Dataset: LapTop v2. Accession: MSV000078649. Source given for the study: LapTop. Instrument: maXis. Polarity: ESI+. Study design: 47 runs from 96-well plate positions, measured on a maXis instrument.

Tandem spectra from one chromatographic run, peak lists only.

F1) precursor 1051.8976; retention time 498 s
Peak m/z | 537.3959 | 538.3973 | 539.3927 | 362.9280 | 540.4060 | 1048.6866 | 987.7018 | 226.9505 | 643.4695 | 535.3957 | 539.3304 | 707.4490 | 1049.6956 | 497.2802 | 1049.7391 | 350.0318 | 213.1020 | 335.2100
height | 999 | 462 | 115 | 39 | 39 | 35 | 34 | 30 | 29 | 29 | 27 | 27 | 27 | 26 | 24 | 23 | 22 | 22

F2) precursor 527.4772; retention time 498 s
Peak m/z | 525.4080 | 137.0529 | 379.3114 | 218.2388 | 287.2475 | 283.1605 | 459.3841 | 249.1718 | 167.1083 | 496.3262 | 221.0148 | 513.4297 | 273.1492 | 244.1406 | 427.9168 | 135.0004 | 275.1635 | 285.2322
height | 999 | 852 | 799 | 745 | 666 | 653 | 653 | 639 | 626 | 626 | 599 | 599 | 586 | 573 | 573 | 559 | 559 | 559

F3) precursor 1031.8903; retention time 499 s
Peak m/z | 517.3875 | 233.1126 | 519.3974 | 518.3960 | 1029.7234 | 235.1308 | 587.4371 | 520.3605 | 234.1174 | 1029.6785 | 539.3933 | 536.4124 | 538.3968 | 226.9515 | 1028.7134 | 657.4518 | 840.5266 | 518.3796
height | 999 | 657 | 458 | 361 | 296 | 255 | 255 | 252 | 246 | 233 | 224 | 215 | 215 | 209 | 205 | 202 | 199 | 196

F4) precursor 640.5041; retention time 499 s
Peak m/z | 385.2319 | 638.4360 | 638.4753
height | 999 | 540 | 509

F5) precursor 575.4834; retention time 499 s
Peak m/z | 319.1886 | 317.1714 | 320.1915 | 573.4039 | 575.4883 | 318.1737 | 573.5145 | 301.1731 | 237.1322 | 119.0876 | 140.1477 | 187.1342 | 252.1942 | 550.7155 | 240.9599 | 332.1985 | 271.2422 | 409.1617
height | 999 | 354 | 330 | 281 | 267 | 167 | 159 | 137 | 119 | 112 | 112 | 106 | 106 | 102 | 101 | 101 | 95 | 95

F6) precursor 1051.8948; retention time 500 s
Peak m/z | 537.3954 | 538.3978 | 539.4030 | 226.9536 | 470.9464 | 1049.7395 | 833.4500 | 535.3851 | 837.5771 | 538.5431 | 1048.7660 | 711.3281 | 471.3466 | 374.3125 | 811.6472 | 338.2129 | 466.8170 | 585.4769
height | 999 | 663 | 110 | 72 | 57 | 49 | 47 | 46 | 46 | 45 | 45 | 41 | 40 | 39 | 39 | 38 | 38 | 38

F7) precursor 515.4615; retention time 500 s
Peak m/z | 233.1157 | 235.1290 | 261.1448 | 234.1227 | 462.4962 | 513.3911 | 263.1660 | 391.2784 | 261.1878 | 429.3081 | 217.0961 | 512.4045 | 161.0234 | 133.0665 | 375.8799 | 473.4094 | 75.0073 | 237.1077
height | 999 | 424 | 292 | 166 | 166 | 152 | 129 | 117 | 115 | 106 | 104 | 104 | 99 | 97 | 97 | 97 | 94 | 94

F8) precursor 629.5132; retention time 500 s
Peak m/z | 173.1561 | 347.2172 | 627.4631 | 345.2036 | 243.1754 | 626.4957 | 289.2411 | 429.2750 | 371.2390 | 321.1982 | 491.3590 | 561.4323 | 428.3078 | 186.1317 | 148.1862 | 513.4025 | 346.2159 | 394.3328
height | 999 | 587 | 482 | 474 | 303 | 292 | 238 | 214 | 203 | 195 | 195 | 192 | 187 | 179 | 173 | 173 | 165 | 165

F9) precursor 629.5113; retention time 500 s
Peak m/z | 627.4565 | 214.1547 | 173.1531 | 345.1984 | 347.2199 | 371.2364 | 429.2829 | 319.1957 | 226.9609 | 562.3942 | 185.1370 | 387.2567 | 158.9662 | 369.2576 | 377.2306 | 573.3936 | 503.3659 | 243.1845
height | 999 | 842 | 570 | 527 | 502 | 485 | 429 | 400 | 395 | 344 | 323 | 319 | 306 | 293 | 293 | 281 | 272 | 259

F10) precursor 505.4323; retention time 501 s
Peak m/z | 302.2058 | 391.2510 | 290.9158 | 183.9651 | 267.1530 | 277.2687 | 440.6844 | 149.1318 | 263.1584 | 473.3360 | 146.8723 | 281.8102 | 219.1445 | 245.1608 | 251.1596 | 371.1568 | 421.3277 | 460.1051
height | 999 | 910 | 874 | 785 | 785 | 767 | 767 | 714 | 714 | 714 | 696 | 696 | 678 | 678 | 678 | 678 | 678 | 678

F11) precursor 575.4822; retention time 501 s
Peak m/z | 319.1882 | 317.1776 | 320.1906 | 573.4149 | 262.1562 | 301.1814 | 572.4459 | 321.1875 | 225.9076 | 263.1693 | 550.1046 | 147.1134 | 151.0515 | 240.9570 | 247.2888 | 289.1529 | 299.2780 | 505.3847
height | 999 | 227 | 210 | 133 | 116 | 104 | 102 | 101 | 97 | 95 | 94 | 92 | 90 | 90 | 90 | 85 | 85 | 85

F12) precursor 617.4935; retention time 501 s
Peak m/z | 333.1657 | 615.4144 | 334.1722 | 615.4657 | 363.2133 | 569.3030 | 242.9531 | 243.1341 | 577.3232 | 371.1571 | 361.1986 | 549.4541 | 175.0432 | 150.9963 | 403.3173 | 526.4293 | 552.6027 | 551.9204
height | 999 | 401 | 250 | 245 | 225 | 203 | 189 | 189 | 184 | 178 | 175 | 175 | 164 | 161 | 161 | 159 | 156 | 150

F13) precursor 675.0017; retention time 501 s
Peak m/z | 640.4454 | 640.9454 | 673.4769 | 641.4458 | 671.4931 | 265.9617 | 641.9503 | 641.0919 | 672.4872 | 418.2367 | 417.2214 | 537.3942 | 603.4515 | 362.9235 | 642.4343 | 473.3512 | 401.9328 | 538.3884
height | 999 | 854 | 370 | 298 | 102 | 102 | 82 | 74 | 67 | 56 | 53 | 53 | 52 | 49 | 49 | 47 | 43 | 41

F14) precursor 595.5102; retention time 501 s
Peak m/z | 593.4235 | 313.2054 | 226.9543 | 593.4754 | 311.3154 | 181.1975 | 217.0829 | 476.3996 | 225.1193 | 500.1479 | 343.1832 | 385.2210 | 453.3137 | 217.1122 | 313.1439 | 399.2845 | 252.1217 | 337.2665
height | 999 | 726 | 488 | 383 | 337 | 314 | 302 | 296 | 273 | 273 | 267 | 267 | 267 | 256 | 256 | 256 | 250 | 250

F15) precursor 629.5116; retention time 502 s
Peak m/z | 627.4783 | 173.1535 | 231.1942 | 115.1104 | 226.9535 | 214.1638 | 625.9230 | 429.2825 | 626.4308 | 627.7658 | 343.1855 | 485.3605 | 375.2155 | 117.0945 | 387.2740 | 503.3439 | 289.2312 | 115.0724
height | 999 | 919 | 831 | 551 | 519 | 515 | 432 | 419 | 404 | 396 | 380 | 375 | 367 | 359 | 359 | 344 | 336 | 328

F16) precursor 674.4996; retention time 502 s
Peak m/z | 640.4415 | 640.9434 | 641.4458 | 641.9472 | 672.4924 | 671.5049 | 672.4559 | 671.4564 | 391.2479 | 265.9623 | 158.9722 | 642.4503 | 539.4004 | 389.2328 | 337.1002 | 365.1378 | 420.2515 | 648.1166
height | 999 | 845 | 373 | 113 | 112 | 107 | 81 | 65 | 50 | 47 | 45 | 45 | 39 | 39 | 36 | 36 | 33 | 32

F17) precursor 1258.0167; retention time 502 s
Peak m/z | 226.9523 | 265.9650 | 447.9008 | 472.9044 | 217.1584 | 417.2303 | 1255.8007 | 1116.8510 | 909.4020 | 121.1053 | 238.8987 | 1041.5410 | 593.2865 | 682.4686 | 750.3436 | 848.8696 | 129.9874 | 263.1319
height | 999 | 626 | 615 | 593 | 582 | 582 | 582 | 549 | 538 | 527 | 527 | 527 | 505 | 494 | 494 | 494 | 483 | 483

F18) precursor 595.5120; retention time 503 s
Peak m/z | 343.2113 | 593.4161 | 313.1404 | 486.3631 | 315.1978 | 131.9902 | 307.1057 | 344.2114 | 471.2991 | 530.3817 | 549.8419 | 592.4159 | 313.1957 | 370.9068 | 593.5239 | 161.1366 | 101.0560 | 207.1147
height | 999 | 794 | 722 | 674 | 650 | 638 | 626 | 626 | 614 | 590 | 578 | 578 | 566 | 566 | 566 | 554 | 542 | 530

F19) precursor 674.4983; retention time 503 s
Peak m/z | 640.4425 | 640.9438 | 641.4436 | 641.9464 | 671.5127 | 417.2208 | 672.4828 | 265.9590 | 361.2398 | 670.9639 | 347.2184 | 365.1348 | 227.9500 | 642.4501 | 391.2470 | 419.2321 | 411.3692 | 643.0117
height | 999 | 676 | 280 | 145 | 112 | 67 | 64 | 38 | 28 | 27 | 25 | 23 | 23 | 23 | 21 | 21 | 20 | 18

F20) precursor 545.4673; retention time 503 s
Peak m/z | 261.1444 | 543.4345 | 262.1474 | 543.3946 | 221.1118 | 121.0943 | 261.0233 | 403.2428 | 543.8664 | 256.2647 | 543.4650 | 131.8943 | 263.1518 | 216.8567 | 431.9563 | 130.0509 | 261.8895 | 268.1555
height | 999 | 214 | 188 | 177 | 106 | 102 | 100 | 98 | 96 | 94 | 94 | 92 | 86 | 84 | 80 | 79 | 79 | 79

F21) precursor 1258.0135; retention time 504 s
Peak m/z | 226.9564 | 430.9147 | 310.7617 | 650.4273 | 315.1555 | 717.3456 | 757.2665 | 894.0201 | 673.4621 | 210.2228 | 284.8957 | 443.1998 | 505.2426 | 388.0508 | 503.2911 | 265.9551 | 292.9638 | 298.9023
height | 999 | 654 | 644 | 551 | 514 | 485 | 485 | 476 | 467 | 457 | 457 | 439 | 429 | 420 | 420 | 411 | 411 | 411

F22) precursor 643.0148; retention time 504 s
Peak m/z | 640.4453 | 640.9467 | 641.4471
height | 999 | 937 | 393

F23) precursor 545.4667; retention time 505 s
Peak m/z | 261.1464 | 262.1483 | 289.1770 | 145.1020 | 170.9580 | 131.1081 | 479.3736 | 543.3986 | 263.1188 | 273.3328 | 137.0939 | 165.1426 | 249.1501 | 217.1212 | 525.2716 | 300.1941 | 175.1118 | 128.0589
height | 999 | 190 | 51 | 47 | 45 | 36 | 36 | 35 | 34 | 33 | 33 | 33 | 33 | 32 | 32 | 30 | 29 | 29

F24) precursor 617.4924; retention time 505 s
Peak m/z | 333.1689 | 615.4355 | 359.2195 | 361.2388 | 335.1764 | 415.3170 | 359.1896 | 308.1114 | 296.0670 | 480.2796 | 261.1422 | 405.2874 | 213.0123 | 151.0004 | 167.1161 | 108.0956 | 161.1297 | 341.9245
height | 999 | 695 | 561 | 479 | 467 | 444 | 409 | 356 | 351 | 351 | 345 | 345 | 333 | 315 | 315 | 310 | 304 | 304

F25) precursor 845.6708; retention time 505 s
Peak m/z | 843.5905 | 844.0886 | 842.5841 | 843.0900 | 587.3561 | 816.0593 | 841.5797 | 515.3335 | 814.5763 | 841.3751 | 843.7475 | 261.1541 | 586.3452 | 259.1931 | 270.2413 | 841.5648 | 709.5616 | 713.6249
height | 999 | 702 | 539 | 244 | 233 | 161 | 144 | 135 | 131 | 122 | 115 | 113 | 111 | 109 | 109 | 109 | 105 | 102

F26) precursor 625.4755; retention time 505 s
Peak m/z | 623.4583 | 371.2336 | 173.1557 | 622.4426 | 561.3962 | 232.2068 | 226.9525 | 623.9500 | 487.3259 | 289.2433 | 373.2097 | 231.2056 | 367.1837 | 562.5059 | 137.1322 | 232.9407 | 345.2049 | 603.4259
height | 999 | 549 | 471 | 458 | 400 | 359 | 310 | 297 | 285 | 277 | 277 | 260 | 248 | 248 | 244 | 239 | 239 | 235

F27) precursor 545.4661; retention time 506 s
Peak m/z | 261.1467 | 262.1483 | 289.1735 | 145.1024 | 543.3995 | 290.1804 | 163.1124 | 303.1816 | 382.7313 | 123.0788 | 428.4066 | 161.0614 | 235.1323 | 291.1402 | 543.4442 | 291.1852 | 146.1022 | 293.1248
height | 999 | 202 | 108 | 95 | 92 | 87 | 82 | 78 | 75 | 68 | 68 | 67 | 63 | 62 | 61 | 60 | 59 | 58

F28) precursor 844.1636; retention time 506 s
Peak m/z | 841.5699 | 842.5779 | 841.6445 | 546.4265 | 822.5731 | 840.5836 | 123.0965 | 212.2061 | 842.5053 | 818.9213 | 576.4474 | 251.1282 | 545.4089 | 640.4266 | 349.1976 | 320.2534 | 531.4420 | 357.1927
height | 999 | 681 | 478 | 349 | 274 | 274 | 270 | 270 | 270 | 261 | 252 | 248 | 248 | 248 | 243 | 239 | 239 | 234

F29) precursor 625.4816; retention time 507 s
Peak m/z | 623.4659 | 211.0950 | 345.1998 | 301.1825 | 331.1956 | 462.1246 | 555.3925 | 622.5010 | 343.1997 | 231.1914 | 503.3464 | 105.0023 | 302.1758 | 481.3869 | 622.4561 | 557.4243 | 623.9811 | 117.0996
height | 999 | 593 | 516 | 450 | 445 | 417 | 412 | 406 | 384 | 362 | 351 | 346 | 335 | 335 | 335 | 318 | 291 | 285

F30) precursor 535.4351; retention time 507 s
Peak m/z | 292.1916 | 129.9863 | 533.4148 | 255.0890 | 441.2985 | 136.1141 | 533.4620 | 263.1569 | 533.3177 | 167.1006 | 267.1616 | 153.0500 | 152.1779 | 235.1279 | 279.1628 | 532.4747 | 233.1119 | 532.4372
height | 999 | 983 | 967 | 884 | 852 | 819 | 819 | 786 | 770 | 753 | 737 | 720 | 688 | 688 | 671 | 655 | 639 | 639

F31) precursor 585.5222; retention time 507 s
Peak m/z | 331.2283 | 583.4481 | 301.1757 | 123.0943 | 343.2311 | 113.0891 | 237.0744 | 264.2729 | 303.1938 | 261.1143 | 317.1834 | 329.1723 | 500.2019 | 130.0038 | 317.2855 | 305.1674 | 175.0329 | 329.2131
height | 999 | 999 | 837 | 762 | 724 | 649 | 637 | 637 | 637 | 612 | 612 | 612 | 612 | 599 | 599 | 587 | 574 | 574

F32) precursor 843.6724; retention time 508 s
Peak m/z | 841.5997 | 840.6453 | 840.5963 | 237.1479 | 839.6142 | 226.9451 | 532.4422 | 265.9638 | 301.1907 | 150.1390 | 475.2074 | 821.5246 | 840.9094 | 295.9781 | 388.2718 | 236.9917 | 789.6092 | 842.0995
height | 999 | 905 | 647 | 460 | 446 | 438 | 410 | 402 | 402 | 388 | 381 | 381 | 367 | 359 | 352 | 345 | 338 | 338

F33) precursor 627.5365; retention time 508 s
Peak m/z | 345.2019 | 625.4243 | 625.9184 | 217.0871 | 359.2442 | 371.2415 | 561.3511 | 173.1355 | 226.1680 | 292.1283 | 364.3200 | 156.8671 | 129.9880 | 574.3776 | 624.4293 | 343.2058 | 607.8745 | 191.2399
height | 999 | 864 | 792 | 607 | 578 | 478 | 450 | 435 | 407 | 399 | 399 | 392 | 385 | 385 | 385 | 371 | 371 | 357

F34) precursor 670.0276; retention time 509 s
Peak m/z | 667.4639 | 361.2386 | 640.4554 | 417.2190 | 265.9615 | 226.9510 | 667.7572 | 387.2343 | 666.4277 | 158.9647 | 401.9351 | 667.5375 | 640.9486 | 349.2794 | 605.4372 | 666.4721 | 347.2273 | 668.1441
height | 999 | 774 | 762 | 663 | 578 | 553 | 479 | 467 | 467 | 426 | 401 | 401 | 356 | 344 | 344 | 336 | 324 | 319

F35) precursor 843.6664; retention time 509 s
Peak m/z | 841.5793 | 265.9573 | 432.9303 | 585.3542 | 226.9571 | 840.6022 | 227.9511 | 808.9322 | 267.1548 | 773.5178 | 790.1633 | 790.3925 | 823.0536 | 544.3423 | 784.8674 | 313.1970 | 627.4402 | 245.2267
height | 999 | 404 | 281 | 278 | 258 | 255 | 202 | 195 | 192 | 189 | 189 | 189 | 189 | 185 | 185 | 182 | 182 | 179

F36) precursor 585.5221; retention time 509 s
Peak m/z | 317.1729 | 583.4575 | 318.1819 | 479.3782 | 327.2237 | 301.1824 | 218.1010 | 197.1312 | 227.1382 | 163.0743 | 331.2088 | 521.3237 | 137.0974 | 229.1868 | 264.2570 | 331.1764 | 260.2349 | 267.1711
height | 999 | 596 | 530 | 407 | 336 | 294 | 284 | 270 | 270 | 260 | 251 | 246 | 241 | 237 | 232 | 227 | 218 | 218

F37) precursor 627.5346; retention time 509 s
Peak m/z | 345.2040 | 625.4454 | 347.2259 | 375.2460 | 346.2143 | 180.0727 | 438.2093 | 373.3138 | 590.0488 | 265.9503 | 271.1512 | 369.2599 | 624.4402 | 263.1429 | 591.4359 | 624.5065 | 491.4308 | 310.7142
height | 999 | 898 | 541 | 511 | 422 | 351 | 351 | 345 | 339 | 333 | 327 | 327 | 321 | 315 | 315 | 309 | 303 | 297

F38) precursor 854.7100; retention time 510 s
Peak m/z | 851.5637 | 226.9513 | 852.5904 | 599.3790 | 852.6066 | 158.9650 | 597.3864 | 599.3132 | 531.3650 | 153.0995 | 751.9988 | 318.1152 | 261.1457 | 321.0872 | 644.4145 | 301.8712 | 317.1371 | 451.3397
height | 999 | 933 | 794 | 737 | 713 | 581 | 565 | 508 | 483 | 475 | 475 | 442 | 434 | 426 | 418 | 410 | 410 | 410

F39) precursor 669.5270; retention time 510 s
Peak m/z | 417.2265 | 667.4905 | 226.9512 | 361.2342 | 311.2926 | 667.5543 | 648.1033 | 265.9595 | 469.9160 | 640.9468 | 647.7805 | 158.9623 | 667.4555 | 362.2401 | 283.2679 | 666.4821 | 667.9614 | 601.4277
height | 999 | 858 | 811 | 683 | 636 | 603 | 448 | 405 | 396 | 382 | 382 | 377 | 358 | 349 | 344 | 344 | 344 | 330

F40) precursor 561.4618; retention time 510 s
Peak m/z | 559.3959 | 559.4388 | 279.1552 | 305.1584 | 156.9467 | 350.2515 | 358.9538 | 125.0568 | 303.1903 | 284.2627 | 249.1060 | 304.1995 | 464.2089 | 193.0231 | 559.5091 | 217.0479 | 282.2746 | 314.2253
height | 999 | 844 | 817 | 799 | 572 | 500 | 491 | 463 | 454 | 445 | 418 | 418 | 418 | 409 | 409 | 400 | 400 | 381

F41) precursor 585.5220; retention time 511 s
Peak m/z | 317.1737 | 303.1534 | 583.4487 | 301.1432 | 226.9581 | 329.2058 | 333.1926 | 271.1639 | 393.2914 | 347.2244 | 330.2156 | 284.2895 | 318.1993 | 195.0924 | 213.0760 | 297.2554 | 327.1956 | 305.1619
height | 999 | 918 | 898 | 807 | 585 | 565 | 514 | 504 | 504 | 494 | 484 | 474 | 474 | 454 | 454 | 454 | 454 | 444

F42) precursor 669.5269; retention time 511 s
Peak m/z | 226.9521 | 667.4848 | 413.2622 | 640.4513 | 343.2295 | 361.2385 | 311.2850 | 391.2495 | 666.4816 | 666.7878 | 667.6939 | 413.2859 | 317.1788 | 417.2302 | 469.9156 | 398.2876 | 415.3197 | 667.1172
height | 999 | 851 | 689 | 612 | 606 | 593 | 574 | 522 | 509 | 509 | 509 | 490 | 477 | 477 | 477 | 445 | 432 | 432

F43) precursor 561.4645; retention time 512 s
Peak m/z | 559.3987 | 307.1937 | 217.1209 | 319.1936 | 454.3600 | 559.4363 | 121.1165 | 335.2063 | 515.7166 | 493.3667 | 276.1307 | 281.2971 | 284.1953 | 379.2532 | 267.1184 | 311.2009 | 345.4114 | 445.2924
height | 999 | 462 | 429 | 429 | 421 | 421 | 405 | 396 | 396 | 388 | 380 | 363 | 355 | 355 | 347 | 347 | 347 | 347

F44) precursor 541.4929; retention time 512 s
Peak m/z | 457.3192 | 291.1993 | 453.3305 | 282.2975 | 434.3951 | 517.3391 | 299.2917 | 539.4740 | 129.9850 | 198.9805 | 521.3542 | 135.0050 | 162.9926 | 229.0808 | 240.1673 | 233.1168 | 259.1287 | 280.2667
height | 999 | 863 | 767 | 684 | 684 | 684 | 616 | 616 | 589 | 589 | 589 | 561 | 561 | 548 | 520 | 506 | 506 | 506

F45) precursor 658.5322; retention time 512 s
Peak m/z | 401.2298 | 402.2318 | 317.1722 | 656.4736 | 185.1315 | 655.4831 | 231.1950 | 655.4478 | 173.1614 | 401.2904 | 371.2465 | 428.3158 | 567.4619 | 373.1861 | 617.3693 | 655.4592 | 252.8808 | 590.4677
height | 999 | 409 | 306 | 242 | 166 | 166 | 142 | 142 | 127 | 114 | 104 | 103 | 103 | 100 | 90 | 89 | 87 | 87

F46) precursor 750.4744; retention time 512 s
Peak m/z | 709.3815 | 711.3815 | 710.3807 | 693.3461 | 712.3865 | 487.1807 | 226.9498 | 747.5365 | 695.3417 | 713.3937 | 158.9632 | 441.2912 | 685.4361 | 505.1977 | 696.3715 | 653.3240 | 709.7339 | 670.5075
height | 999 | 616 | 542 | 244 | 237 | 214 | 195 | 182 | 148 | 118 | 115 | 111 | 107 | 101 | 98 | 93 | 93 | 90

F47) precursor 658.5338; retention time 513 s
Peak m/z | 401.2313 | 402.2292 | 655.4930 | 403.2339 | 655.4632 | 231.1981 | 173.1541 | 656.4302 | 289.2350 | 214.1579 | 318.1854 | 654.9402 | 656.4711 | 317.1732 | 429.2808 | 117.0912 | 365.1366 | 543.3930
height | 999 | 225 | 177 | 109 | 109 | 106 | 102 | 92 | 91 | 80 | 79 | 70 | 68 | 62 | 62 | 59 | 56 | 54

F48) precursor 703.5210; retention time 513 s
Peak m/z | 669.4653 | 669.9692 | 670.4691 | 701.5037 | 670.9763 | 226.9510 | 365.1353 | 430.9198 | 158.9628 | 419.2320 | 366.1333 | 663.4550 | 417.2230 | 668.9706 | 671.4660 | 261.1513 | 362.9245 | 701.9944
height | 999 | 584 | 317 | 182 | 145 | 127 | 74 | 64 | 58 | 56 | 54 | 51 | 48 | 44 | 44 | 42 | 40 | 40

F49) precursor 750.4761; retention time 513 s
Peak m/z | 709.3791 | 711.3807 | 710.3820 | 693.3502 | 712.3826 | 713.3839 | 331.1463 | 695.3414 | 433.1310 | 489.1723 | 173.1331 | 747.5343 | 387.2078 | 694.3464 | 488.1736 | 333.0699 | 473.1542 | 679.3088
height | 999 | 452 | 414 | 287 | 179 | 105 | 95 | 92 | 89 | 88 | 85 | 84 | 80 | 79 | 76 | 75 | 75 | 73

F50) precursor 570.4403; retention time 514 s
Peak m/z | 417.3314 | 315.1555 | 567.4114 | 226.9501 | 505.3925 | 158.9650 | 216.1258 | 317.1717 | 341.2037 | 107.9714 | 504.3592 | 568.3070 | 200.9715 | 362.9279 | 389.1848 | 487.8215 | 475.3671 | 317.2107
height | 999 | 981 | 691 | 639 | 418 | 406 | 343 | 319 | 314 | 290 | 290 | 290 | 279 | 279 | 279 | 279 | 273 | 261

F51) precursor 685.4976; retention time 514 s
Peak m/z | 429.2621 | 401.2297 | 403.2417 | 683.5347 | 402.2350 | 683.4938 | 345.2012 | 682.4984 | 404.2405 | 367.0984 | 431.2709 | 683.3419 | 683.9597 | 681.5667 | 650.3615 | 387.2522 | 649.8798 | 640.9279
height | 999 | 908 | 824 | 585 | 533 | 482 | 374 | 319 | 307 | 259 | 255 | 255 | 251 | 247 | 243 | 227 | 227 | 223

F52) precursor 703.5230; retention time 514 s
Peak m/z | 669.4645 | 669.9637 | 670.4691 | 226.9515 | 701.5023 | 670.9692 | 430.9108 | 671.4814 | 365.1335 | 551.3262 | 607.3975 | 663.4500 | 701.5917 | 265.9659 | 699.5246 | 670.0576 | 680.4472 | 700.4814
height | 999 | 663 | 248 | 139 | 121 | 117 | 91 | 62 | 56 | 48 | 47 | 37 | 36 | 35 | 34 | 33 | 31 | 30

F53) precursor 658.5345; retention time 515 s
Peak m/z | 401.2312 | 655.4507 | 173.1523 | 655.4904 | 429.2885 | 402.2380 | 115.1118 | 185.1337 | 654.9445 | 551.3525 | 654.4458 | 117.0892 | 214.1572 | 602.4666 | 387.2531 | 655.5486 | 427.2988 | 231.1937
height | 999 | 918 | 868 | 640 | 605 | 558 | 534 | 523 | 476 | 455 | 420 | 391 | 391 | 370 | 352 | 327 | 320 | 306

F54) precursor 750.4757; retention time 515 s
Peak m/z | 709.3779 | 710.3808 | 711.3774 | 712.3806 | 693.3502 | 694.3572 | 669.4622 | 695.3408 | 387.2067 | 696.3528 | 670.4661 | 669.9615 | 748.5253 | 685.4373 | 441.2902 | 697.3489 | 487.2583 | 747.5504
height | 999 | 467 | 348 | 239 | 231 | 146 | 126 | 86 | 80 | 79 | 76 | 65 | 65 | 60 | 57 | 57 | 55 | 55

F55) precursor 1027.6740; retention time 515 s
Peak m/z | 365.1364 | 366.1376 | 365.1781 | 685.4293 | 686.4324 | 243.0971 | 367.1388 | 368.2080 | 363.2438 | 1025.7356 | 609.4518 | 724.3932 | 367.2291 | 226.9526 | 437.1920 | 686.5998 | 683.4510 | 158.9668
height | 999 | 220 | 113 | 91 | 67 | 46 | 44 | 31 | 31 | 31 | 28 | 27 | 26 | 25 | 25 | 25 | 24 | 24

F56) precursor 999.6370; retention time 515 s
Peak m/z | 337.1025 | 685.4351 | 338.1083 | 335.2197 | 686.4392 | 226.9482 | 997.6714 | 334.1977 | 247.1420 | 336.1870 | 362.9384 | 997.7224 | 193.1220 | 319.1951 | 351.9158 | 336.8750 | 339.1417 | 893.0394
height | 999 | 307 | 226 | 157 | 144 | 127 | 95 | 92 | 84 | 79 | 78 | 76 | 75 | 67 | 65 | 62 | 62 | 62

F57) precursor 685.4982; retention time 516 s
Peak m/z | 403.2418 | 401.2274 | 402.2344 | 429.2610 | 683.4967 | 226.9495 | 431.2690 | 683.5517 | 345.2066 | 313.2733 | 430.2650 | 197.1079 | 621.4247 | 682.5333 | 669.4509 | 619.4323 | 482.7783 | 209.0770
height | 999 | 696 | 687 | 466 | 431 | 390 | 351 | 316 | 274 | 271 | 265 | 262 | 252 | 252 | 249 | 227 | 188 | 182

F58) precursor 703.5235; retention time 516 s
Peak m/z | 669.4634 | 669.9647 | 670.4630 | 701.4915 | 670.9684 | 226.9527 | 607.3856 | 362.9261 | 430.9107 | 663.4539 | 699.4669 | 700.4934 | 294.9389 | 701.3985 | 365.1375 | 158.9656 | 671.4764 | 669.8813
height | 999 | 756 | 312 | 133 | 85 | 62 | 55 | 53 | 41 | 38 | 36 | 30 | 29 | 28 | 28 | 27 | 26 | 25

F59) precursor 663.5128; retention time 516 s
Peak m/z | 495.2633 | 439.2018 | 551.3250 | 327.0791 | 328.0786 | 383.1391 | 607.3801 | 496.2678 | 552.3287 | 661.4965 | 660.4963 | 440.2029 | 661.4509 | 608.3903 | 251.0461 | 226.9584 | 355.3600 | 663.5110
height | 999 | 919 | 805 | 602 | 597 | 542 | 517 | 503 | 410 | 408 | 402 | 378 | 304 | 274 | 189 | 186 | 175 | 175

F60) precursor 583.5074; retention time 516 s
Peak m/z | 329.2118 | 327.1910 | 580.4547 | 328.2022 | 141.9660 | 580.9285 | 301.1861 | 151.1074 | 343.2151 | 581.4185 | 303.1461 | 259.0738 | 313.1974 | 518.3878 | 390.2517 | 480.3041 | 580.4009 | 233.0765
height | 999 | 736 | 552 | 401 | 342 | 342 | 315 | 302 | 302 | 296 | 289 | 283 | 276 | 276 | 269 | 269 | 269 | 263

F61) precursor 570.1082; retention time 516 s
Peak m/z | 226.9495 | 158.9655 | 506.3205 | 301.1792 | 568.3674 | 553.5367 | 450.7716 | 180.0746 | 567.4694 | 357.2689 | 133.0960 | 365.0478 | 170.1549 | 228.9600 | 341.1920 | 159.0358 | 245.0824 | 362.9256
height | 999 | 343 | 264 | 244 | 239 | 231 | 215 | 202 | 202 | 198 | 194 | 194 | 186 | 186 | 186 | 182 | 182 | 182

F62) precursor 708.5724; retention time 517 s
Peak m/z | 495.2634 | 439.1979 | 551.3335 | 607.3870 | 608.3876 | 670.4638 | 383.1416 | 705.4827 | 663.4576 | 327.0778 | 705.5146 | 552.3291 | 365.1353 | 496.2752 | 705.8145 | 670.9662 | 706.4707 | 664.4412
height | 999 | 689 | 606 | 544 | 533 | 460 | 455 | 444 | 390 | 353 | 353 | 347 | 326 | 307 | 296 | 253 | 218 | 175

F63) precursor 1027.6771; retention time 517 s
Peak m/z | 365.1364 | 366.1391 | 685.4352 | 367.1453 | 686.4353 | 226.9519 | 158.9639 | 362.2395 | 1023.7363 | 363.2164 | 265.9665 | 903.1741 | 243.1067 | 698.4555 | 259.9365 | 305.1328 | 401.9398 | 430.9061
height | 999 | 358 | 144 | 63 | 59 | 53 | 51 | 35 | 34 | 33 | 30 | 30 | 30 | 29 | 27 | 27 | 26 | 26

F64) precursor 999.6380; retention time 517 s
Peak m/z | 337.1054 | 685.4349 | 338.1081 | 335.2107 | 686.4397 | 226.9524 | 335.1828 | 265.9661 | 687.4620 | 997.7018 | 333.1653 | 333.1992 | 730.8975 | 337.2073 | 996.6791 | 357.2006 | 605.2104 | 137.1369
height | 999 | 210 | 170 | 158 | 147 | 142 | 124 | 93 | 85 | 84 | 73 | 65 | 62 | 57 | 57 | 56 | 56 | 55

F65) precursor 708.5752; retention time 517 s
Peak m/z | 495.2639 | 383.1395 | 551.3283 | 327.0811 | 607.3922 | 439.2003 | 670.9692 | 496.2726 | 365.1340 | 664.4774 | 440.2028 | 670.4667 | 663.4648 | 705.5650 | 705.9940 | 686.4724 | 669.9756 | 552.3272
height | 999 | 653 | 632 | 541 | 541 | 493 | 488 | 439 | 418 | 343 | 325 | 313 | 301 | 298 | 268 | 256 | 250 | 244

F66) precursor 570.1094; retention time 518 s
Peak m/z | 158.9651 | 226.9526 | 499.3747 | 551.1973 | 129.9870 | 568.0141 | 294.9289 | 325.1978 | 534.3759 | 566.4388 | 236.9979 | 431.3441 | 503.4066 | 110.0895 | 260.8028 | 86.0746 | 566.8725 | 145.1209
height | 999 | 702 | 375 | 331 | 322 | 317 | 273 | 268 | 263 | 258 | 253 | 249 | 249 | 244 | 239 | 234 | 234 | 229

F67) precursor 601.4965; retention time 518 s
Peak m/z | 317.1719 | 318.1761 | 319.1868 | 413.3701 | 343.1907 | 320.1873 | 195.0981 | 158.9677 | 365.1404 | 599.4567 | 317.2325 | 206.7610 | 244.1378 | 533.4155 | 599.4071 | 315.1690 | 138.0840 | 161.1396
height | 999 | 166 | 132 | 102 | 98 | 92 | 87 | 84 | 78 | 74 | 73 | 70 | 70 | 70 | 70 | 69 | 67 | 67

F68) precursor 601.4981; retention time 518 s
Peak m/z | 317.1728 | 318.1747 | 319.1880 | 347.2200 | 226.9542 | 599.4633 | 265.9633 | 599.4126 | 317.2260 | 129.9886 | 345.1993 | 544.2076 | 599.7587 | 343.1882 | 351.2277 | 220.0201 | 372.2848 | 487.3571
height | 999 | 379 | 155 | 126 | 125 | 110 | 109 | 101 | 97 | 84 | 80 | 80 | 74 | 72 | 72 | 69 | 69 | 68

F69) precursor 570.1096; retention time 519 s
Peak m/z | 226.9542 | 158.9612 | 362.9322 | 281.1336 | 317.2347 | 555.0420 | 567.3969 | 567.8964 | 568.2893 | 326.2711 | 499.3621 | 566.8997 | 567.4558 | 568.3762 | 213.1489 | 233.1410 | 233.0806 | 317.1702
height | 999 | 691 | 591 | 491 | 491 | 474 | 450 | 450 | 450 | 433 | 433 | 433 | 433 | 433 | 416 | 416 | 391 | 391

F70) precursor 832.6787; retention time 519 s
Peak m/z | 764.5647 | 765.5676 | 831.1157 | 830.6166 | 829.5986 | 265.9684 | 115.1156 | 652.5826 | 173.1537 | 828.5862 | 749.0157 | 243.1695 | 391.1496 | 669.9788 | 226.9514 | 599.2280 | 359.2633 | 766.5750
height | 999 | 622 | 308 | 255 | 232 | 194 | 185 | 175 | 163 | 163 | 145 | 133 | 133 | 126 | 124 | 120 | 118 | 118

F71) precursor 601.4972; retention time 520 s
Peak m/z | 317.1727 | 318.1748 | 599.4429 | 347.2234 | 365.1422 | 319.1822 | 226.9479 | 343.1825 | 585.4140 | 346.2061 | 227.0356 | 254.1621 | 394.9844 | 197.1166 | 345.2360 | 345.2029 | 233.1163 | 315.1560
height | 999 | 161 | 135 | 102 | 97 | 94 | 75 | 71 | 70 | 68 | 61 | 55 | 55 | 52 | 51 | 50 | 48 | 47

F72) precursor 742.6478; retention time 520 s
Peak m/z | 262.2546 | 226.9497 | 485.2826 | 280.2643 | 263.2567 | 300.2854 | 158.9652 | 250.2578 | 265.9617 | 147.1156 | 725.5630 | 546.5217 | 401.9268 | 105.0714 | 563.5208 | 685.4323 | 120.9349 | 142.0681
height | 999 | 508 | 317 | 207 | 201 | 192 | 178 | 168 | 162 | 160 | 156 | 154 | 151 | 137 | 133 | 127 | 123 | 121

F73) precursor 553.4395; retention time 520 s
Peak m/z | 313.1810 | 551.4600 | 314.1836 | 163.8492 | 551.6329 | 269.1174 | 309.1343 | 472.3496 | 550.7027 | 203.1081 | 263.2042 | 315.1795 | 470.3636 | 302.7761 | 390.1854 | 521.8897 | 45.9032 | 142.9396
height | 999 | 177 | 102 | 75 | 65 | 64 | 59 | 59 | 59 | 57 | 55 | 55 | 55 | 52 | 52 | 52 | 50 | 50

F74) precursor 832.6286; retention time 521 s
Peak m/z | 764.5617 | 765.5655 | 831.1114 | 830.6122 | 548.3517 | 313.1811 | 766.5852 | 829.5956 | 746.6346 | 289.2391 | 829.5729 | 233.0768 | 185.1346 | 202.0807 | 720.5353 | 369.2396 | 389.2708 | 669.9355
height | 999 | 415 | 286 | 282 | 151 | 149 | 129 | 126 | 124 | 117 | 117 | 115 | 104 | 102 | 102 | 101 | 101 | 101
